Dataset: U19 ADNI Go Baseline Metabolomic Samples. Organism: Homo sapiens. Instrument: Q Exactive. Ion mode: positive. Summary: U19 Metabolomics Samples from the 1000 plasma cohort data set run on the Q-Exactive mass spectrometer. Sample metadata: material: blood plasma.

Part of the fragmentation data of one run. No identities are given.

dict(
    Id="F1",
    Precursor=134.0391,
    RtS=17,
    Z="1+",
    masses=np.array([134.0390, 125.0023, 120.0236, 111.0233, 106.9920, 102.0132, 97.0079, 93.0129, 84.9601, 78.9975]),
    heights=np.array([43, 21, 100, 81, 17, 19, 47, 14, 19, 21])
)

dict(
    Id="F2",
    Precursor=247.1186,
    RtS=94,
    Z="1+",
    masses=np.array([247.1184, 224.9268, 207.0237, 125.0902, 124.0869, 111.1293, 68.0409, 62.9320, 50.0419]),
    heights=np.array([100, 28, 6, 8, 57, 5, 5, 5, 4])
)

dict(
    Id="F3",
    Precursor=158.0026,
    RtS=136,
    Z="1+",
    masses=np.array([146.9611, 135.9452, 131.9741, 128.9506, 125.0024, 113.9637, 106.9921, 97.0079, 78.9975, 55.9351]),
    heights=np.array([22, 33, 25, 64, 100, 66, 98, 52, 17, 43])
)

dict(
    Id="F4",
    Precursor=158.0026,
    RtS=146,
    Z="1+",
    masses=np.array([146.9610, 135.9451, 131.9741, 128.9506, 125.0024, 113.9637, 106.9921, 97.0079, 90.9769, 55.9351]),
    heights=np.array([18, 27, 22, 61, 100, 58, 89, 44, 22, 35])
)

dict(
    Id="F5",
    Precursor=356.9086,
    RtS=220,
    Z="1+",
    masses=np.array([288.9211, 261.2101, 221.9382, 220.9341, 90.9770, 80.9482]),
    heights=np.array([18, 6, 5, 55, 100, 9])
)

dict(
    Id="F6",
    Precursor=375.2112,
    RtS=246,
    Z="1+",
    masses=np.array([375.2107, 258.8934, 90.9769, 82.9453, 80.9482, 67.0917, 66.8847, 66.0645, 54.0480]),
    heights=np.array([100, 6, 32, 6, 8, 5, 5, 4, 4])
)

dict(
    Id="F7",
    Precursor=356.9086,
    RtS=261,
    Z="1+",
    masses=np.array([345.7530, 288.9211, 256.2249, 247.8501, 238.1273, 220.9342, 96.9219, 90.9770, 82.9452, 80.9484]),
    heights=np.array([6, 18, 6, 5, 6, 66, 8, 100, 9, 10])
)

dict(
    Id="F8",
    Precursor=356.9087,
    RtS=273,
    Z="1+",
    masses=np.array([351.1376, 325.7745, 288.9216, 270.9231, 220.9339, 188.0713, 177.0473, 90.9770, 82.9452, 80.9483]),
    heights=np.array([6, 7, 21, 6, 47, 6, 5, 100, 6, 12])
)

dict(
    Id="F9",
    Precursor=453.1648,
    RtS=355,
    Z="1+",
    masses=np.array([424.9810, 391.6548, 386.1819, 385.1773, 370.2108, 260.8879, 108.0324, 90.9770, 87.9727, 80.9482]),
    heights=np.array([10, 8, 22, 100, 8, 8, 9, 78, 8, 8])
)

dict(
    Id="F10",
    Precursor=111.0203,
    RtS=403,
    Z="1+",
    masses=np.array([98.0075, 97.0098, 96.0096, 89.0023, 88.0046, 87.0044, 77.9994, 72.9378, 70.0658, 70.0294]),
    heights=np.array([33, 53, 16, 49, 78, 100, 8, 10, 13, 3])
)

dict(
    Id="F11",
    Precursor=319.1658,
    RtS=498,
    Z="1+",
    masses=np.array([319.1658, 278.1397, 252.8756, 213.1129, 184.8886, 182.8941, 90.9769]),
    heights=np.array([100, 2, 11, 2, 81, 3, 7])
)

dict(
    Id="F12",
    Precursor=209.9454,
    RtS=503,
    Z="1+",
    masses=np.array([151.0389, 147.0305, 146.0296, 144.9822, 117.9595, 102.9704, 88.9529, 84.9601, 80.9483, 64.0164]),
    heights=np.array([20, 15, 100, 21, 25, 22, 18, 94, 21, 23])
)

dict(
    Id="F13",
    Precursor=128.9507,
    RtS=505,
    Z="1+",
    masses=np.array([113.9637, 112.9669, 111.9684, 98.0138, 96.0096, 88.9529, 87.0044, 86.0068, 84.0812, 77.9992]),
    heights=np.array([82, 5, 5, 2, 13, 3, 100, 6, 2, 8])
)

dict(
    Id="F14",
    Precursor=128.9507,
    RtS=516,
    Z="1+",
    masses=np.array([113.9637, 111.9684, 97.0079, 96.0096, 87.0044, 86.0068, 77.9992]),
    heights=np.array([78, 5, 3, 10, 100, 6, 8])
)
